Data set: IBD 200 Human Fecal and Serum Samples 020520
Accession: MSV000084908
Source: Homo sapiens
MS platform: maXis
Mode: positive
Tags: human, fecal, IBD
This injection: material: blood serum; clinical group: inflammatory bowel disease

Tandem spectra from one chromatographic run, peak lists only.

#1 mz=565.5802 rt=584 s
++, 5–20 %	133.0988 281.2921 309.3289 312.3219 327.3351 328.3374 333.2471 563.3290
+++, 20–50 %	283.2792 299.3048 311.3112
++++, > 50 %	282.2782 310.3095

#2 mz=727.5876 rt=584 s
+, ≤ 5 %	133.0841 146.9844 364.2621 390.2678 542.4904 545.4633 668.5003
++, 5–20 %	185.0757 337.2726 338.2772 339.2873 363.2896 669.4421
++++, > 50 %	184.0720

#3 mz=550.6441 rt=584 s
++++, > 50 %	123.0394 153.0902 249.1085 295.1478 351.1806

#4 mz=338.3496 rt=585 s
+++, 20–50 %	81.0693 97.0631 107.0852 111.0788 125.0961 135.1154
++++, > 50 %	69.0697 83.0848 93.0698 95.0855 97.1009 100.0749 114.0915 121.1007

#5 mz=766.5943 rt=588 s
+, ≤ 5 %	89.0588 629.5402 707.4891
++, 5–20 %	185.0768 341.3051 628.5364
+++, 20–50 %	627.5360
++++, > 50 %	184.0717

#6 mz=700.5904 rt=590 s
+, ≤ 5 %	185.0751 504.5095 521.5136
++, 5–20 %	252.2670 265.2729 282.2780 502.5007 520.5091 682.5602
++++, > 50 %	184.0724 264.2679

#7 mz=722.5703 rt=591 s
+, ≤ 5 %	263.2406 364.2618 540.4665 581.4904 665.4659 719.5818 720.5842
++, 5–20 %	86.0947 185.0739 337.2753 363.2881 664.4695 685.4413
++++, > 50 %	184.0721

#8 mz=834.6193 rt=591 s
++, 5–20 %	146.9813 185.0757 647.5011 648.5084 650.5855 651.5255 771.4921 772.4924 774.5836 775.5143 776.5970 777.6000 832.5858
++++, > 50 %	184.0729

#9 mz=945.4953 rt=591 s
++, 5–20 %	161.1240 185.0769 540.8311 621.4899 745.4764 781.5505 783.5753 808.5919 904.4753
+++, 20–50 %	184.0760 806.5620
++++, > 50 %	782.5741 804.5530 805.5544

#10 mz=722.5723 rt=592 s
+, ≤ 5 %	81.0715 124.9989
++, 5–20 %	103.0729 146.9798 185.0804 337.2721 363.2860 540.4780 581.4955 582.5042 664.4710 665.4792 685.4296
++++, > 50 %	184.0721

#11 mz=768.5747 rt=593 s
+, ≤ 5 %	95.0863 119.0850 185.0757 203.1778 310.3086 361.2711 395.3157
++, 5–20 %	330.2762 342.3090 629.5406
+++, 20–50 %	341.3046 628.5408
++++, > 50 %	184.0721 627.5345

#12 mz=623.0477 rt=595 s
+, ≤ 5 %	236.2353 329.9567
++, 5–20 %	331.9523 393.9697 413.9738 415.9698 455.9885 475.9940 479.0025 541.0096 602.0283
+++, 20–50 %	477.9897 558.0176
++++, > 50 %	540.0070

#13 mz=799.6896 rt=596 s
+, ≤ 5 %	796.6328 797.6252 799.6779
++, 5–20 %	86.0956 146.9803 185.0756 599.5029 622.4873 746.4804
++++, > 50 %	184.0724 621.4848 745.4781

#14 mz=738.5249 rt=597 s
++, 5–20 %	95.0830 117.0691 133.0851 147.1090 185.0764 186.0805 281.0562 361.2700 599.4986 734.5771
+++, 20–50 %	313.2761 598.4907
++++, > 50 %	184.0712 597.4867

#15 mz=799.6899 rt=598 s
+, ≤ 5 %	86.0972
++, 5–20 %	146.9808 185.0769 599.5062 622.4891 746.4780
+++, 20–50 %	621.4863 745.4792
++++, > 50 %	184.0723

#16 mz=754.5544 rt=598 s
+, ≤ 5 %	133.0861 283.1131 365.1930 613.5480 696.4653
++, 5–20 %	89.0591 103.0741 146.9814 337.2773 363.2936 549.4906 571.4661 695.4733
++++, > 50 %	184.0725

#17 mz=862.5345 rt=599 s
++, 5–20 %	89.0571 184.0705 605.5484 621.4877 622.4932 627.5319 746.4809 804.4746 807.5573 808.6012
+++, 20–50 %	745.4832 806.5634
++++, > 50 %	804.5506 805.5516

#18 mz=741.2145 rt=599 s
++, 5–20 %	147.0634 149.0473 221.0827 299.0598 300.0604 313.2720 355.0700 359.0255 415.0377 598.4922 599.5013
+++, 20–50 %	281.0476 597.4875
++++, > 50 %	184.0726

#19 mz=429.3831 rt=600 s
++, 5–20 %	121.0979 135.0803 139.0745 149.0932 163.1120 166.0915 167.0694 177.0924 178.1259 191.1080 205.1231 219.1344 427.3015
++++, > 50 %	165.0900

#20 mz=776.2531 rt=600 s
++, 5–20 %	133.0830 297.0799 355.0673 386.2787 392.2906 429.0859 445.1197 635.5482 636.5474 773.6573 774.6017
+++, 20–50 %	371.1008 385.2759
++++, > 50 %	184.0728

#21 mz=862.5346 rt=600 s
+, ≤ 5 %	161.1174 264.1810 623.4932
++, 5–20 %	184.0705 605.5525 621.4753 622.4866 745.4709 746.4937 806.5620 808.5820 812.5180
++++, > 50 %	804.5485 805.5558

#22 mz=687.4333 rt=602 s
+, ≤ 5 %	185.0758 348.1719 381.4024 629.5783 684.3784
++, 5–20 %	685.3477 685.5556
+++, 20–50 %	685.4407
++++, > 50 %	184.0717

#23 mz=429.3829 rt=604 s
++, 5–20 %	109.1026 145.0988 151.0727 163.1098 166.0959 175.1108 177.0893 191.1049 201.1269 203.1084 205.1201 219.1376
+++, 20–50 %	149.0949
++++, > 50 %	165.0897

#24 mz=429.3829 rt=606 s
+, ≤ 5 %	173.1310 175.1104 177.1268 189.1255
++, 5–20 %	135.0800 137.0963 149.0953 163.1107 166.0928 177.0904 191.1047 205.1217 219.1381
++++, > 50 %	165.0900

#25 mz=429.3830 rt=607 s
+, ≤ 5 %	109.1009 135.0808 173.1315
++, 5–20 %	137.0954 149.0951 163.1110 166.0932 175.1101 177.0908 205.1212 219.1373 233.1520
+++, 20–50 %	191.1048
++++, > 50 %	165.0897

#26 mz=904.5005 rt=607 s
++, 5–20 %	147.0988 184.0729 303.9943 306.9828 307.9817 602.2570 603.2489 821.6381 835.6100 835.6737 836.6784 901.3591 902.4880
++++, > 50 %	305.9789

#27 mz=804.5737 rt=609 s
+, ≤ 5 %	86.0966 185.0753
++, 5–20 %	146.9801 621.4858 622.4877 745.4768 746.4828
++++, > 50 %	184.0724

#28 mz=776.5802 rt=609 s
+, ≤ 5 %	386.2773
++, 5–20 %	385.2734
++++, > 50 %	184.0724

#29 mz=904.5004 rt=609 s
++, 5–20 %	184.0735 283.9994 306.9777 307.9753 602.2551 744.4717 834.5950 902.3787
++++, > 50 %	305.9777

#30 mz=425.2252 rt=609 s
++, 5–20 %	135.1159 137.0961 149.0944 159.1138 163.1087 173.0947 175.1137 177.0900 177.1233 191.1039 205.1259 233.1538 237.1063
++++, > 50 %	165.0907

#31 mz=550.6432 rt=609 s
++++, > 50 %	123.0405 142.0756 143.0813 145.1025 159.1159 173.1339 193.0867 211.0956 223.1460 235.1298 289.1552 291.1554 293.1327 548.3661

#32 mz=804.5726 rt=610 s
++, 5–20 %	146.9801 185.0754 621.4852 622.4877 745.4779 746.4843
++++, > 50 %	184.0721

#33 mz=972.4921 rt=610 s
+, ≤ 5 %	146.9823 305.9734 807.5532
++, 5–20 %	621.4849 745.4694 746.4881 806.5601 808.5783 809.5688 830.5590 834.6073
+++, 20–50 %	184.0731
++++, > 50 %	804.5473 805.5593

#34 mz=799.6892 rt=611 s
+, ≤ 5 %	86.0959 755.4953
++, 5–20 %	146.9817 185.0744 599.5015 622.4874 746.4800
+++, 20–50 %	621.4860 745.4779
++++, > 50 %	184.0724

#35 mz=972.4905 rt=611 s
+, ≤ 5 %	146.9804 812.5250 847.6276
++, 5–20 %	621.4839 627.5221 627.5876 745.4788 771.5066 806.5630 807.5675 808.5852 830.5596
+++, 20–50 %	805.5544
++++, > 50 %	804.5506

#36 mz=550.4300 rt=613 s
+++, 20–50 %	105.0696 107.0847 119.0868 146.1029 157.1001 171.1152 197.1294 223.1463
++++, > 50 %	131.0856 133.0989 145.1000 159.1165 173.1308 185.1309

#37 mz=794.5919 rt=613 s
+, ≤ 5 %	651.5287 748.4977
++, 5–20 %	164.0077 185.0753 649.5198 650.5226 653.5503 747.4913 755.4968 790.5408 791.5507
++++, > 50 %	184.0728

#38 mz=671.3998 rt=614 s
++++, > 50 %	209.0821 355.1692 535.4789 669.4672

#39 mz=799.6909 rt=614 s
+, ≤ 5 %	124.9997
++, 5–20 %	86.0963 146.9831 185.0756 622.4843 746.4714 755.5034 796.6276
+++, 20–50 %	621.4890 745.4790
++++, > 50 %	184.0723

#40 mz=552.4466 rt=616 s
++, 5–20 %	95.0819 105.0685 107.0829 109.1014 133.0985 145.0996 157.1013 159.1154 169.1002 171.1152 179.0658 185.1308 187.1476
++++, > 50 %	550.6279

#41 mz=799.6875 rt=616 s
+, ≤ 5 %	164.0065 657.5246
++, 5–20 %	146.9803 185.0759 599.5143 622.4894 746.4770 755.4949
+++, 20–50 %	621.4852 745.4897
++++, > 50 %	184.0722

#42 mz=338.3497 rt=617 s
+++, 20–50 %	79.0542 97.0644 100.0744 107.0844 109.1000 135.1149 149.1302
++++, > 50 %	69.0703 81.0691 83.0851 93.0685 95.0855 97.1003 121.1008

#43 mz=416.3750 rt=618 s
++, 5–20 %	123.0781 135.0804 150.0662 152.0800 177.0905 192.1113 205.1252
+++, 20–50 %	191.1070
++++, > 50 %	151.0750

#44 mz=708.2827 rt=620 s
++, 5–20 %	123.0382 185.0788 329.1589 528.4854 651.2028 652.4689 670.2430 671.2488 685.2410 704.5676
+++, 20–50 %	668.2413
++++, > 50 %	184.0728 667.2378 669.2363

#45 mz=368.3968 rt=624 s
++, 5–20 %	121.1007 193.0815 240.0447 266.9983 331.1856
+++, 20–50 %	69.0699 83.0848 95.0830 109.0993 116.1070 179.0993 237.1110
++++, > 50 %	88.0753 102.0907

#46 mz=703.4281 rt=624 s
+, ≤ 5 %	86.0950
++, 5–20 %	185.0748 237.1106 253.1389 355.0685 483.2274 497.2769 631.3211 645.3701 672.3890 685.3880 701.4485
+++, 20–50 %	671.3798
++++, > 50 %	184.0714

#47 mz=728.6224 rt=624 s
+, ≤ 5 %	86.0943 146.9811 252.2749 254.2525 532.5438 549.5453
++, 5–20 %	236.2373 265.2692 530.5373 548.5447 559.4269 685.4378
+++, 20–50 %	264.2668
++++, > 50 %	184.0728

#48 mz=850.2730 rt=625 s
++, 5–20 %	184.0722 223.0634 281.0498 297.0826 299.0592 357.0717 359.0272 372.1017 373.0969 445.1212
+++, 20–50 %	356.0703 429.0878
++++, > 50 %	355.0678 371.1007

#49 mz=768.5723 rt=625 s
+, ≤ 5 %	111.1238 267.1205 269.2231 319.0109 323.1533 330.2859
++, 5–20 %	91.0570 203.1790 342.3043 629.5334
+++, 20–50 %	184.0713 341.3034 628.5379
++++, > 50 %	627.5336

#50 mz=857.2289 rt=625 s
++, 5–20 %	282.0486 299.0715 301.0624 355.0668 356.0697 372.0984 373.0988 374.1047 432.0871 804.5448 854.4466
+++, 20–50 %	184.0712 357.0700
++++, > 50 %	855.2083

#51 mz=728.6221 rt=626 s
+, ≤ 5 %	255.2459 282.2818 363.2862 397.1703
++, 5–20 %	236.2365 264.2653 685.4345 686.4586
++++, > 50 %	184.0724

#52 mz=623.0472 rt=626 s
++, 5–20 %	287.9484 331.9508 353.9563 393.9702 413.9757 415.9715 455.9854 457.9894 475.9929 541.0079 602.0275
+++, 20–50 %	477.9857 558.0193
++++, > 50 %	540.0059

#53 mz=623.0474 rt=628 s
++, 5–20 %	290.9252 331.9565 393.9695 413.9772 415.9724 416.9598 455.9890 457.9859 541.0076 559.0137
+++, 20–50 %	475.9931 477.9877 558.0170
++++, > 50 %	540.0060

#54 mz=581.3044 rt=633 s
+, ≤ 5 %	121.0603 175.1516 299.1296
++, 5–20 %	123.0415 186.0629 267.2838 312.3235 454.3675 470.3677 560.5759 561.5834
+++, 20–50 %	266.2838 453.3627
++++, > 50 %	452.3621

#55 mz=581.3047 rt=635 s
++, 5–20 %	123.0489 124.0845 186.0618 267.1143 267.2866 284.2916 312.3257 454.3614 560.5767 561.5740 578.6673
+++, 20–50 %	453.3676
++++, > 50 %	266.2830 452.3630

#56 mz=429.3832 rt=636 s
+, ≤ 5 %	109.1018 177.1254 191.1057 219.1397 427.3044
++, 5–20 %	136.0868 137.0945 149.0954 163.1115 164.0825 166.0941 177.0900 205.1241
++++, > 50 %	165.0898

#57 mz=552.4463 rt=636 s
++, 5–20 %	119.0849 123.1177 133.1006 146.1066 157.0998 159.1129 163.0718 171.1137 197.1329 201.1612 211.1467 251.1207
+++, 20–50 %	145.1005
++++, > 50 %	550.6335

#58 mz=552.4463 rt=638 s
++, 5–20 %	119.0861 123.0411 145.0993 159.1164 171.1189 177.0876 181.0858 199.1477 205.0842 223.0614 237.1063 253.1071 295.1529
++++, > 50 %	550.6293

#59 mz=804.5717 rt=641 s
+, ≤ 5 %	86.0966 185.0741
++, 5–20 %	146.9806 599.5004 622.4863 745.4829 746.4815
+++, 20–50 %	621.4838
++++, > 50 %	184.0721

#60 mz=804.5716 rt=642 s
+, ≤ 5 %	86.0956 185.0767 489.2333
++, 5–20 %	146.9810 622.4863 746.4803
+++, 20–50 %	621.4854 745.4818
++++, > 50 %	184.0725

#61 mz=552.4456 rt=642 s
++, 5–20 %	107.0849 115.0746 119.0857 157.0986 161.1331 171.1162 173.1312 175.1471 177.1618 183.1149 195.1168 209.1296 251.1248
++++, > 50 %	550.6287

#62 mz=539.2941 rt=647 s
++, 5–20 %	252.2668 253.2678 265.1454 282.2763 293.1442 295.1527 365.1988 502.4878 521.5066 537.2315 537.2765
+++, 20–50 %	265.2719 520.5089
++++, > 50 %	264.2673

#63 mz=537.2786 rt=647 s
+, ≤ 5 %	123.0461 195.0662 281.2924 334.1706 363.1750 403.2083
++, 5–20 %	124.0856 236.2408 252.2688 265.2735 283.2850 535.3529
+++, 20–50 %	282.2828
++++, > 50 %	264.2683

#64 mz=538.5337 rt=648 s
+, ≤ 5 %	235.0902 236.2328 237.1066 275.1265 535.2784
++, 5–20 %	193.0821 252.2675 265.2725 283.2827
+++, 20–50 %	282.2788
++++, > 50 %	264.2682

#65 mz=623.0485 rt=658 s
++, 5–20 %	125.9918 167.9986 209.1137 223.0926 373.9607 393.9741 395.9646 415.9705 455.9907 541.0048 541.0370
+++, 20–50 %	477.9859 558.0167
++++, > 50 %	540.0089

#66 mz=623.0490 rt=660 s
++, 5–20 %	80.9456 105.9840 237.1101 270.8993 290.0014 311.9431 393.9736 413.9819 455.9860 475.9933
+++, 20–50 %	415.9709 477.9878 558.0195
++++, > 50 %	540.0060

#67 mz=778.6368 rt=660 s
+, ≤ 5 %	185.0735 640.4894
++++, > 50 %	184.0717

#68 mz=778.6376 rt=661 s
+, ≤ 5 %	236.2300 385.2704 430.0981 527.3271
++, 5–20 %	185.0785 639.4961
++++, > 50 %	184.0726

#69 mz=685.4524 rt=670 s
+++, 20–50 %	80.9472 193.0847 237.1138 238.1573 683.4539 683.6135
++++, > 50 %	136.0511 184.0720 216.9239 226.9453 323.1565 683.5494

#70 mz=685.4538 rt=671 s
++++, > 50 %	80.9460 181.0804 216.9219 237.1107 324.9820 409.2173

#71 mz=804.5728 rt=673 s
++, 5–20 %	86.0966 146.9823 209.0761 226.9515 369.1815 599.4928 623.4868 747.4832
+++, 20–50 %	622.4907 745.4756 746.4819 749.5028
++++, > 50 %	184.0724 621.4888

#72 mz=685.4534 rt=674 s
++++, > 50 %	685.4360

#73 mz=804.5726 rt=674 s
++, 5–20 %	86.0955 123.0438 146.9788 489.2453 600.5020 618.4600 665.5121 685.4267 746.4823 750.5037
+++, 20–50 %	622.4913 745.4796
++++, > 50 %	184.0722 621.4847

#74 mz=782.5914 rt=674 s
+, ≤ 5 %	216.9227 551.3348 608.3878
++, 5–20 %	122.0961 185.0753 495.2771 607.3929 663.4561 664.4553
+++, 20–50 %	124.0864
++++, > 50 %	184.0725

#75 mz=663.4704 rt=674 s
+, ≤ 5 %	64.9772 195.0949 383.1452 553.3300 609.4008
++, 5–20 %	440.2061 497.2721 608.3958
+++, 20–50 %	439.2018 496.2691 552.3293 607.3883
++++, > 50 %	495.2649 551.3281

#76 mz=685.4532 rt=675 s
++++, > 50 %	685.4365

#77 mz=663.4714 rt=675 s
+, ≤ 5 %	383.1448
++, 5–20 %	440.2093 497.2752 553.3365 609.3960
+++, 20–50 %	439.2034 496.2695 552.3323 607.3922 608.3936
++++, > 50 %	495.2655 551.3290

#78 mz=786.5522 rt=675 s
+, ≤ 5 %	782.5723
++, 5–20 %	185.0775 495.2683 552.3277 608.3937 664.4612 665.5131 783.5651
+++, 20–50 %	122.0951 551.3259 607.3920 663.4537
++++, > 50 %	124.0861 184.0720

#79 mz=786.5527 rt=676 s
+, ≤ 5 %	783.5691
++, 5–20 %	122.0962 123.0953 125.0894 185.0762 495.2708 551.3278 552.3436 608.3971 664.4578
+++, 20–50 %	607.3951 663.4525
++++, > 50 %	124.0858 184.0723

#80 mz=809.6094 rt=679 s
+, ≤ 5 %	216.9213 623.4963 749.4990 750.5186 806.5635
++, 5–20 %	146.9811 185.0744 626.5238 746.4761 747.4776 805.5499 809.6058
++++, > 50 %	184.0724

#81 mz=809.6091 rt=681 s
+, ≤ 5 %	86.0943 151.0708 209.0801 293.1351 750.5143 807.4921
++, 5–20 %	146.9827 622.4884 625.5143 747.4879 749.5084 805.5599 806.5419
++++, > 50 %	184.0728

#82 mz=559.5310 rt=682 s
+++, 20–50 %	64.9804 80.9480 107.9669 207.0969 255.1217 301.1645 457.2841 557.4206
++++, > 50 %	90.9764 158.9626 557.4819

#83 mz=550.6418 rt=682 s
+++, 20–50 %	220.1511 259.1228 267.1182 298.3427 305.1370 365.1481 397.1888 455.2127 547.3318 548.3527
++++, > 50 %	123.0409 191.0657 251.0953 263.1576

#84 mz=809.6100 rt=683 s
+, ≤ 5 %	216.9167 379.1704 625.5533 627.5172 745.5147 746.4821 749.5093 805.5551 806.5605 807.5542
++, 5–20 %	146.9785 622.4839 747.5021
++++, > 50 %	184.0724

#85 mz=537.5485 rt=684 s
+, ≤ 5 %	124.0475 181.0817 221.1169 227.0401 253.1026 281.1030 284.2822 300.3121 349.1615
++, 5–20 %	281.2927 283.2789 284.9597 299.3024
++++, > 50 %	282.2780

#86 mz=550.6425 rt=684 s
++++, > 50 %	80.9464 137.0537 158.9632 209.0794 237.0407 295.1492 298.3473 309.1346 321.1333 421.1962

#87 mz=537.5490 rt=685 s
+, ≤ 5 %	123.0386 181.0835 239.1231 251.1248 284.2846 295.1514 351.1728 363.1388 535.3121
++, 5–20 %	333.1696
+++, 20–50 %	281.2952 283.2792 299.3074
++++, > 50 %	282.2782

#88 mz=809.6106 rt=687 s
+, ≤ 5 %	123.0386 397.2123 527.3495 642.5171 806.5501
++, 5–20 %	146.9826 185.0735 622.4901 626.5151 746.4954 751.5176 805.5522
+++, 20–50 %	641.5133
++++, > 50 %	184.0726

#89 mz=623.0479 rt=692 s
++, 5–20 %	197.0482 237.1136 251.1201 413.9733 414.9605 621.3662
+++, 20–50 %	117.0296 123.0427 475.9933 477.9865 541.0090 558.0187 621.4043
++++, > 50 %	540.0054

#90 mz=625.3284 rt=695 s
+, ≤ 5 %	331.9580 423.1899 475.9857 543.3268 558.0198 623.5203
++, 5–20 %	237.1079 264.2675 393.9645 455.9867 477.9890 540.0005
+++, 20–50 %	623.0302
++++, > 50 %	622.0306

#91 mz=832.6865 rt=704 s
++, 5–20 %	625.5171 772.4871
+++, 20–50 %	90.9788 216.9204 267.1150 648.5062 651.5383
++++, > 50 %	647.5078 771.4933 830.5642
